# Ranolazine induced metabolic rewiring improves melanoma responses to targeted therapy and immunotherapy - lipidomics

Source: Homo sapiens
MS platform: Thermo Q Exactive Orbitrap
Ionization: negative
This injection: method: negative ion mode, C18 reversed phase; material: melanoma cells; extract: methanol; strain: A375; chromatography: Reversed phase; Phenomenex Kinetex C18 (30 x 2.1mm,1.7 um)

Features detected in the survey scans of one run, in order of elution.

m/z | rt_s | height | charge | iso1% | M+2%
219.0069 | 47 | 1.5e4 | - | - | -
160.9728 | 47 | 1.4e4 | - | - | -
171.1130 | 47 | 1.3e4 | - | - | -
174.0664 | 47 | 1.3e4 | - | - | -
473.0556 | 47 | 1.2e4 | - | - | -
239.1399 | 47 | 1.0e4 | - | - | -
238.9746 | 47 | 9.1e3 | - | - | -
171.0767 | 47 | 8.6e3 | - | - | -
420.1297 | 48 | 1.1e5 | - | - | -
181.9464 | 48 | 2.9e4 | - | - | -
416.9179 | 48 | 2.7e4 | 3 | 116 | -
145.0494 | 48 | 2.4e4 | - | - | -
137.8907 | 48 | 2.0e4 | - | - | -
159.9778 | 48 | 1.8e4 | - | - | -
191.0819 | 48 | 1.5e4 | - | - | -
283.2726 | 48 | 1.2e4 | - | - | -
178.8834 | 48 | 8.8e3 | - | - | -
243.9530 | 48 | 7.9e3 | - | - | -
225.0246 | 48 | 7.2e3 | - | - | -
483.0566 | 48 | 7.8e4 | - | - | -
301.9061 | 48 | 1.3e4 | - | - | -
142.9430 | 48 | 1.3e4 | - | - | -
246.9811 | 48 | 1.3e4 | - | - | -
177.0773 | 48 | 1.3e4 | - | - | -
318.8772 | 48 | 1.3e4 | - | - | -
212.1288 | 48 | 1.2e4 | - | - | -
389.1824 | 48 | 1.0e4 | - | - | -
250.1557 | 48 | 9.5e3 | - | - | -
127.0864 | 49 | 4.0e4 | - | - | -
151.0866 | 49 | 3.5e4 | - | - | -
154.0863 | 49 | 3.3e4 | - | - | -
169.0973 | 49 | 3.2e4 | - | - | -
418.0447 | 49 | 2.1e4 | - | - | -
152.0818 | 49 | 1.9e4 | - | - | -
342.2289 | 49 | 1.4e4 | - | - | -
196.1085 | 49 | 1.4e4 | - | - | -
475.0714 | 49 | 1.3e4 | - | - | -
141.0214 | 49 | 1.2e4 | - | - | -
299.1864 | 49 | 1.1e4 | - | - | -
313.1297 | 49 | 1.1e4 | - | - | -
